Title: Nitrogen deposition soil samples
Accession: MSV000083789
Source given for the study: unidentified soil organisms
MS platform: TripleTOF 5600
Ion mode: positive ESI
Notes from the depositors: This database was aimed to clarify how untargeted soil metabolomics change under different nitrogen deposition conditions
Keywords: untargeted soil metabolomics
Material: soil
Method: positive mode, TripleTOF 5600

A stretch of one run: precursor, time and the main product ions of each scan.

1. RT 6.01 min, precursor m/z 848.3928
119.0856[40%]|120.0888[15%]|135.0802[10%]|281.1380[8%]|415.2104[64%]|416.2138[100%]|417.2168[63%]|432.2357[17%]|433.2399[25%]|434.2422[17%]

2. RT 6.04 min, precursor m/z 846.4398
119.0854[23%]|135.0802[7%]|281.1385[9%]|295.1175[2%]|397.2008[2%]|415.2107[100%]|432.2378[24%]

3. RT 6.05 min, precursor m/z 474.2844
43.0568[3%]|60.0831[23%]|107.0846[8%]|119.0849[100%]|133.0668[3%]|135.0787[20%]|415.2083[57%]|421.2660[6%]|439.3436[6%]|474.2834[64%]

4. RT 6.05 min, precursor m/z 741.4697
119.0850[30%]|135.0782[12%]|281.1408[11%]|292.2296[36%]|310.2407[16%]|327.1713[10%]|415.2135[100%]|428.2314[8%]|432.2417[13%]|723.4843[7%]

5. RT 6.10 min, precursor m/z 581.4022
100.1114[13%]|185.1348[7%]|284.1971[20%]|312.2233[14%]|355.2335[48%]|440.3307[16%]|468.3175[51%]|553.4294[6%]|572.7916[12%]|581.3949[100%]

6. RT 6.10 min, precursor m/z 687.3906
215.1123[17%]|215.1310[17%]|243.1137[37%]|243.1545[18%]|423.2850[8%]|427.2339[32%]|427.2431[32%]|477.1847[17%]|540.3158[100%]|659.4047[30%]

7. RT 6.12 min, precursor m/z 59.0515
41.0430[6%]|42.0182[8%]|43.0214[100%]|44.0338[4%]|53.0067[3%]|59.0508[10%]

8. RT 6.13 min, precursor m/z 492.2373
107.0504[19%]|133.0653[12%]|145.0652[29%]|147.0775[11%]|163.0748[34%]|189.0900[9%]|207.1012[11%]|325.1427[11%]|457.3222[9%]|492.2336[100%]

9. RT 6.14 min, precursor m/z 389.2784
73.0546[11%]|80.0509[100%]|105.0701[5%]|107.0506[24%]|133.0678[15%]|145.0694[8%]|163.0745[12%]|171.0774[17%]|275.2129[16%]

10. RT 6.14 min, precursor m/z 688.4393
195.1101[17%]|294.1812[19%]|316.2846[15%]|322.2318[8%]|393.2419[27%]|407.2672[38%]|506.3399[51%]|625.3762[29%]|653.3987[100%]|671.4234[30%]

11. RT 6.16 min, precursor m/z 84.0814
41.0415[24%]|42.0362[100%]|43.0578[16%]|53.0023[2%]|57.9342[3%]|68.0498[3%]

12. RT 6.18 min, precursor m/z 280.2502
57.0719[19%]|65.0402[11%]|93.0358[7%]|121.0291[13%]|122.0316[8%]|149.0229[100%]|150.0266[92%]|168.1226[12%]|224.1836[35%]|280.2526[93%]

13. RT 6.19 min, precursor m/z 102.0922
41.0411[73%]|42.0373[60%]|43.0210[100%]|43.0560[68%]|44.0531[4%]|58.0665[29%]|60.0467[93%]|72.0793[5%]|74.1007[14%]

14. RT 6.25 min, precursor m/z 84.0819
41.0418[20%]|42.0363[100%]|43.0564[10%]|57.9359[5%]|68.0516[3%]

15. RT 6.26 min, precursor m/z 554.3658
80.0498[100%]|81.0709[5%]|163.1470[7%]|305.1721[14%]|305.1859[37%]|318.2405[38%]|501.3156[36%]

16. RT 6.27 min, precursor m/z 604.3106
199.1467[8%]|229.0800[9%]|308.0953[21%]|319.0929[21%]|335.1293[27%]|383.1435[100%]|383.1596[17%]|383.1709[17%]|485.2097[97%]|604.3192[22%]

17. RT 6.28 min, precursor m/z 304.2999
58.0663[10%]|65.0388[3%]|91.0541[100%]|212.2355[46%]|304.2978[86%]

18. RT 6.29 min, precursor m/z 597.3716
159.0882[26%]|213.1571[16%]|268.2234[37%]|286.1581[27%]|304.2939[60%]|304.3058[38%]|480.3003[19%]|551.2623[20%]|557.3311[25%]|597.3796[100%]

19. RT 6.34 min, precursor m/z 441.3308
147.0785[7%]|153.0184[16%]|197.0990[8%]|295.0484[7%]|349.1069[21%]|423.1691[9%]|423.2883[17%]|423.3918[100%]|424.3831[12%]|441.3302[30%]

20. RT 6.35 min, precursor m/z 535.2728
107.0475[36%]|119.0462[15%]|145.0608[28%]|147.0797[13%]|163.0765[100%]|177.0909[23%]|181.0867[12%]|471.2367[20%]|518.2286[39%]|535.2686[29%]

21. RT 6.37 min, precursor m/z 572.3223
80.0469[63%]|105.0702[16%]|107.0845[5%]|129.0914[12%]|159.1150[7%]|294.2363[9%]|400.2426[21%]|572.3208[100%]

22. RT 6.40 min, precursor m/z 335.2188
79.0559[100%]

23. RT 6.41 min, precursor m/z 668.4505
95.0832[4%]|105.0749[9%]|163.0767[51%]|243.2076[21%]|261.2186[43%]|278.2491[100%]|278.2769[7%]|326.2759[32%]|668.4405[86%]

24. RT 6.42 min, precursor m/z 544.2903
57.0714[3%]|263.1087[6%]|277.0858[4%]|291.0982[28%]|308.0975[8%]|323.1252[100%]|425.1952[45%]|439.3434[3%]|467.3232[6%]|509.3268[11%]

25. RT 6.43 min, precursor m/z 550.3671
81.0691[17%]|84.0800[18%]|187.1195[26%]|188.1120[26%]|191.1042[13%]|268.1287[16%]|437.2779[100%]|509.3235[22%]

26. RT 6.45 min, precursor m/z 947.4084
69.0332[24%]|155.0705[80%]|241.1045[52%]|259.1172[27%]|327.1436[54%]|517.2128[30%]|603.2588[23%]|624.3726[100%]|894.4794[22%]|947.4031[66%]

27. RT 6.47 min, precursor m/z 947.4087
155.0708[100%]|241.1108[53%]|327.1488[41%]|345.1592[30%]|517.2220[30%]|585.2719[24%]|603.2658[22%]|689.2941[38%]|757.3338[32%]|947.4109[48%]

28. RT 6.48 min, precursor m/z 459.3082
83.0863[11%]|155.0944[46%]|171.1151[49%]|405.2821[100%]

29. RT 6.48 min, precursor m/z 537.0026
105.0704[3%]|221.0788[4%]|281.0492[12%]|282.0483[11%]|327.9565[2%]|414.9471[3%]|443.9662[4%]|487.9933[4%]|492.9830[19%]|537.0001[100%]

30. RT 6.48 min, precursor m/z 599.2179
83.0500[33%]|227.0913[18%]|235.0300[13%]|281.0711[13%]|327.1491[12%]|379.0625[12%]|399.1108[20%]|425.1104[24%]|499.1644[31%]|599.2155[100%]
